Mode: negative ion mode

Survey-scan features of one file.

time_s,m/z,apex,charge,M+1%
215,379.074,1.1e1,-,-
216,436.043,3.3e1,-,-
216,493.111,1.5e1,-,-
216,190.934,9.1e0,-,-
216,1376.464,1.2e1,-,-
217,901.276,3.8e1,-,-
217,337.108,3.2e1,-,-
217,175.064,1.1e1,-,-
218,1134.308,2.5e1,-,-
218,173.878,9.6e0,-,-
219,102.952,2.5e1,-,-
219,315.032,2.1e1,-,-
219,178.983,1.0e1,-,-
219,103.927,9.1e0,-,-
219,1536.535,6.1e0,-,-
219,145.937,9.0e0,-,-
220,146.940,1.5e1,-,-
220,206.977,1.0e1,-,-
221,683.254,5.9e1,-,-
221,522.209,2.8e1,-,-
221,438.038,9.1e0,-,-
222,531.052,1.3e1,-,-
222,1043.247,7.1e0,-,-
223,451.048,3.1e1,-,-
223,278.070,2.0e1,-,-
223,183.020,1.6e1,-,-
223,455.107,3.8e1,-,-
223,190.053,1.9e1,-,-
224,437.047,9.1e0,-,-
224,834.113,1.9e1,-,-
224,387.136,1.3e1,-,-
225,857.156,7.7e1,-,-
225,892.064,1.6e1,-,-
225,937.039,1.5e1,-,-
225,556.034,1.1e1,-,-
225,1138.213,5.6e1,-,-
225,593.149,5.2e1,-,-
225,823.175,2.1e1,-,-
225,795.111,2.0e1,-,-
225,103.923,1.7e1,-,-
225,503.960,1.0e1,-,-
226,101.027,1.4e1,-,-
226,359.013,4.2e1,-,-
226,259.084,3.1e1,-,-
226,611.151,1.8e1,-,-
227,420.052,1.7e1,-,-
228,1174.291,2.4e1,-,-
228,102.953,2.2e1,-,-
229,365.149,5.1e1,-,-
229,337.156,2.7e1,-,-
230,811.317,6.1e1,-,-
230,396.179,1.9e1,-,-
230,849.195,1.2e1,-,-
230,860.126,7.5e1,-,-
230,367.115,5.4e1,-,-
230,866.160,4.0e1,-,-
230,537.011,3.2e1,-,-
230,507.052,1.7e1,-,-
230,475.109,1.6e1,-,-
231,485.044,7.4e1,1,39
231,528.043,6.6e1,-,-
231,400.103,6.2e1,-,-
231,1208.297,5.6e1,-,-
231,421.099,5.2e1,-,-
231,839.166,4.8e1,-,-
231,484.038,4.6e1,-,-
231,862.131,4.5e1,-,-
231,535.995,3.9e1,-,-
231,924.095,3.8e1,-,-
231,552.193,3.5e1,-,-
231,113.027,2.0e1,-,-
231,183.018,1.6e1,-,-
231,897.103,1.5e1,-,-
231,387.597,1.5e1,-,-
231,484.046,5.0e1,-,-
231,629.964,4.3e1,-,-
231,970.089,3.9e1,1,79
231,1311.220,3.1e1,-,-
231,115.924,1.0e1,-,-
232,646.967,3.4e1,-,-
232,534.036,3.4e1,-,-
232,305.972,3.2e1,-,-
232,509.982,3.1e1,-,-
232,455.101,2.5e1,-,-
232,520.011,2.3e1,-,-
232,601.000,1.6e1,-,-
232,419.132,7.4e1,-,-
233,582.191,3.1e1,-,-
233,636.075,9.1e0,-,-
233,477.194,7.2e1,-,-
233,206.976,1.3e1,-,-
234,447.060,3.9e1,-,-
234,537.203,1.6e1,-,-
235,393.996,2.5e1,-,-
235,173.878,7.1e0,-,-
236,994.123,1.5e1,-,-
236,577.989,4.1e1,-,-
236,475.049,3.2e1,-,-
236,547.027,2.9e1,-,-
236,978.129,2.1e1,-,-
236,711.094,1.3e1,-,-
237,501.126,5.5e1,-,-
237,861.181,5.4e1,-,-
237,532.986,2.6e1,-,-
237,420.062,1.7e1,-,-
237,557.033,1.7e1,-,-
237,511.064,8.0e1,-,-
237,667.198,6.2e1,-,-
237,537.036,2.0e1,-,-
238,341.109,5.7e1,-,-
238,195.069,2.7e1,-,-
238,739.206,4.1e1,-,-
238,1087.219,3.5e1,-,-
238,427.105,1.9e1,-,-
238,710.225,8.1e0,-,-
239,265.077,4.7e1,-,-
239,115.923,1.0e1,-,-
239,190.030,6.6e1,-,-
239,206.060,6.3e1,-,-
239,439.038,5.7e1,-,-
239,549.087,5.2e1,-,-
239,164.050,4.8e1,-,-
239,769.229,2.9e1,-,-
240,735.164,4.3e1,-,-
240,455.078,3.1e1,-,-
240,779.212,2.3e1,-,-
240,121.032,2.3e1,-,-
240,191.038,1.6e1,-,-
240,740.191,1.3e1,-,-
240,710.118,1.0e1,-,-
241,668.199,2.7e1,-,-
241,723.148,2.4e1,-,-
241,305.974,1.4e1,-,-
241,769.206,3.2e1,-,-
241,697.189,1.6e1,-,-
242,797.329,7.2e1,-,-
242,153.095,5.8e1,-,-
242,813.327,4.1e1,-,-
242,102.949,1.9e1,-,-
242,436.046,1.8e1,-,-
242,161.047,3.9e1,-,-
242,552.187,3.7e1,-,-
242,829.311,2.2e1,-,-
242,811.317,1.5e1,-,-
243,650.101,6.4e1,-,-
243,468.002,2.7e1,-,-
243,973.362,1.6e1,-,-
243,381.091,1.5e1,-,-
244,879.323,2.2e1,-,-
244,134.992,1.1e1,-,-
244,448.070,1.0e1,-,-
244,173.875,8.9e0,-,-
244,880.361,7.1e0,-,-
245,146.948,1.2e1,-,-
246,103.922,1.2e1,-,-
247,535.173,1.7e1,-,-
248,183.019,2.3e1,-,-
248,436.036,1.9e1,-,-
248,689.164,1.0e1,-,-
248,162.895,8.1e0,-,-
248,931.264,7.1e0,-,-
249,667.188,2.5e1,-,-
249,573.101,1.7e1,-,-
249,267.093,4.7e1,-,-
249,431.193,1.7e1,-,-
249,205.050,1.6e1,-,-
249,530.030,6.2e0,-,-
250,828.292,1.3e1,-,-
250,685.221,6.1e0,-,-
250,1359.353,3.7e1,1,80
250,567.137,3.0e1,-,-
250,1396.267,1.5e1,-,-
250,271.023,1.3e1,-,-
250,683.625,8.1e0,-,-
251,116.933,4.4e1,-,-
251,452.037,2.9e1,-,-
251,223.064,2.6e1,-,-
251,440.084,8.1e0,-,-
252,179.061,1.1e1,-,-
252,209.048,6.8e1,-,-
252,563.106,6.7e1,-,-
252,551.171,3.1e1,-,-
252,115.005,2.0e1,-,-
252,134.987,1.2e1,-,-
252,729.230,1.0e1,-,-
252,193.056,9.1e0,-,-
252,783.209,6.1e0,-,-
253,447.058,6.1e1,-,-
253,164.053,2.1e1,-,-
253,163.042,2.0e1,-,-
253,206.976,9.1e0,-,-
253,507.170,3.6e1,-,-
254,401.190,3.8e1,-,-
254,477.065,1.6e1,-,-
254,103.924,1.1e1,-,-
254,112.988,7.1e0,-,-
255,747.266,1.9e1,-,-
255,436.046,1.0e1,-,-
255,117.934,7.9e0,-,-
256,647.078,6.8e1,-,-
